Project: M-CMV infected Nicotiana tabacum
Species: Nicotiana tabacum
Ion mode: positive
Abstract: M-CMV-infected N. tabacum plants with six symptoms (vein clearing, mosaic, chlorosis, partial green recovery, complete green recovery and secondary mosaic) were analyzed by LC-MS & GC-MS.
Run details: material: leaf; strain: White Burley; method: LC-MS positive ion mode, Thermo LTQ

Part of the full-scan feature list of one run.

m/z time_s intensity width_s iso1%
483.9 156 2.9e4 4 -
725.4 156 2.5e4 6 -
370.1 156 2.4e4 2 -
199.0 157 5.8e4 5 -
252.2 157 4.1e4 2 29
219.1 157 2.9e4 2 -
179.1 157 2.5e4 2 -
306.2 157 1.6e4 5 -
221.2 157 2.0e4 3 -
227.2 157 1.8e4 3 -
461.4 158 4.0e4 2 35
403.5 158 2.6e4 3 -
237.2 158 2.1e4 3 -
402.2 158 1.8e4 2 -
486.2 158 1.6e4 4 -
140.1 158 1.5e4 2 -
261.3 158 1.5e4 3 -
284.0 158 6.9e4 2 22
469.7 158 1.7e4 3 -
536.3 158 1.5e4 4 -
470.4 158 8.1e4 2 29
360.1 158 7.6e4 2 29
192.1 158 6.2e4 2 -
220.0 158 4.5e4 2 -
358.2 158 3.9e4 2 -
363.4 158 3.2e4 7 25
337.1 158 2.4e4 2 -
225.2 158 2.2e4 3 -
337.9 158 2.1e4 3 -
557.9 158 1.8e4 2 -
336.2 158 1.8e4 2 -
299.3 158 1.6e4 3 -
401.4 158 1.6e4 4 -
324.3 159 7.2e4 2 -
190.2 159 3.6e4 2 -
167.2 159 3.4e4 2 -
254.2 159 3.4e4 2 -
388.2 159 2.9e4 3 -
300.1 159 2.1e4 3 -
329.3 159 7.3e4 2 22
376.2 159 6.3e4 2 19
375.1 159 4.1e4 2 -
352.3 159 2.9e4 1 -
374.3 159 2.6e4 2 -
354.1 159 1.5e4 2 -
308.0 159 1.5e4 2 -
439.0 159 1.4e4 4 -
480.2 160 3.8e4 2 -
485.1 160 3.6e4 2 -
257.5 160 3.3e4 2 -
381.3 160 2.6e4 2 -
290.9 160 2.5e4 3 -
457.1 160 2.3e4 2 -
454.3 160 2.1e4 2 -
422.3 160 1.8e4 2 -
229.2 160 1.6e4 7 -
319.0 160 1.5e4 3 -
606.2 160 6.5e4 2 -
591.2 160 4.6e4 3 33
607.2 160 4.3e4 3 16
453.4 160 4.0e4 2 -
622.2 160 4.0e4 2 -
385.6 160 3.9e4 3 -
413.3 160 3.3e4 2 -
82.8 160 3.0e4 4 -
110.1 160 2.8e4 2 -
459.3 160 2.1e4 2 -
448.1 160 1.9e4 2 -
423.3 160 1.9e4 2 -
384.8 160 1.9e4 3 -
507.3 160 1.6e4 2 -
834.4 160 1.4e4 2 -
590.6 160 1.4e4 3 -
206.2 160 6.6e4 2 -
609.2 160 3.9e4 2 33
628.3 160 2.7e4 2 40
258.1 160 2.6e4 2 -
458.2 160 2.1e4 3 -
216.2 160 2.1e4 7 -
611.3 160 2.1e4 2 -
607.9 160 2.0e4 3 -
245.2 160 1.8e4 5 -
332.3 160 1.7e4 5 -
270.9 160 1.5e4 3 -
333.2 161 4.7e4 2 -
367.0 161 2.8e4 4 -
499.2 161 2.7e4 4 -
386.3 161 1.9e4 2 -
316.1 161 1.6e4 3 -
227.2 162 7.2e4 2 -
347.3 162 6.2e4 2 32
357.4 162 4.8e4 2 -
536.2 162 4.6e4 2 26
150.1 162 4.2e4 15 -
152.2 162 3.2e4 3 -
713.6 162 2.7e4 2 -
191.1 162 2.2e4 3 -
228.2 162 2.1e4 2 -
318.2 162 1.9e4 3 -
212.1 162 1.8e4 5 -
196.0 162 7.6e4 5 -
174.1 162 7.0e4 2 -
707.5 162 2.5e4 2 -
85.0 162 2.1e4 5 -
175.1 162 1.6e4 4 -
303.5 162 1.5e4 5 -
702.1 162 4.3e4 2 29
194.1 162 1.5e4 5 -
176.1 162 1.5e4 4 -
156.1 163 4.0e4 2 -
295.3 163 2.9e4 3 -
190.2 163 2.7e4 3 -
158.1 163 2.6e4 3 -
210.1 163 2.3e4 5 -
349.3 163 1.8e4 2 -
99.0 163 1.6e4 5 -
414.3 164 2.9e4 2 45
419.4 164 2.9e4 2 -
252.3 164 2.2e4 3 -
465.4 164 1.7e4 3 -
460.3 164 1.5e4 3 -
327.3 164 1.4e4 5 -
457.5 164 3.7e4 4 44
457.3 165 4.3e4 3 38
377.4 165 2.7e4 2 -
352.3 165 2.7e4 2 -
452.2 165 2.5e4 2 -
378.4 165 1.6e4 2 -
494.2 165 7.9e4 2 28
436.2 165 2.6e4 3 -
357.3 165 2.3e4 2 -
468.2 165 2.2e4 2 45
87.0 165 2.0e4 7 -
274.4 165 3.7e4 3 -
434.2 165 3.5e4 3 -
677.3 165 3.2e4 1 68
309.2 165 3.1e4 2 -
386.2 165 3.1e4 2 -
321.0 165 3.0e4 7 -
272.3 165 2.4e4 5 -
652.2 165 2.3e4 3 -
427.6 165 2.2e4 3 41
640.6 165 2.1e4 2 -
578.4 165 1.4e4 6 -
621.6 165 1.4e4 3 -
479.2 166 6.0e4 2 -
618.3 166 4.8e4 2 32
486.1 166 4.2e4 2 44
482.4 166 3.7e4 2 40
675.6 166 3.0e4 3 -
387.0 166 2.3e4 3 -
488.1 166 2.2e4 2 -
679.3 166 2.2e4 1 -
590.0 166 2.1e4 2 -
654.1 166 2.1e4 2 -
321.3 166 1.8e4 5 -
502.8 166 1.7e4 3 -
368.0 166 1.7e4 1 -
597.6 166 1.6e4 3 -
568.7 166 1.6e4 3 -
641.5 166 1.5e4 4 -
634.3 166 1.4e4 3 -
534.4 166 1.4e4 4 51
851.9 166 4.7e4 3 72
241.3 166 3.9e4 2 -
284.2 166 3.2e4 3 -
853.8 166 3.0e4 2 -
655.1 166 2.6e4 1 -
653.2 166 2.4e4 2 -
154.2 166 2.1e4 2 -
230.2 166 1.6e4 2 -
425.3 167 5.3e4 2 16
849.7 167 4.5e4 2 -
508.3 167 4.4e4 4 -
480.1 167 4.3e4 2 40
656.3 167 3.8e4 2 44
231.1 167 3.6e4 3 -
232.0 167 3.1e4 3 -
283.1 167 3.0e4 5 -
602.2 167 2.8e4 2 44
326.3 167 2.4e4 2 -
651.2 167 2.3e4 2 -
339.3 167 2.0e4 3 -
498.1 167 1.9e4 2 -
290.6 167 1.6e4 2 -
419.3 167 6.9e4 2 28
362.1 167 5.6e4 3 -
363.3 167 3.0e4 2 -
160.2 167 2.8e4 3 -
403.3 167 2.7e4 2 -
596.3 167 2.3e4 1 -
384.1 167 2.1e4 2 -
350.5 167 1.9e4 3 -
275.3 167 1.8e4 5 -
349.4 167 2.7e4 2 -
414.3 167 1.7e4 2 -
194.1 168 7.3e4 2 -
578.6 168 1.6e4 13 -
269.3 168 1.5e4 2 -
364.2 168 1.4e4 3 -
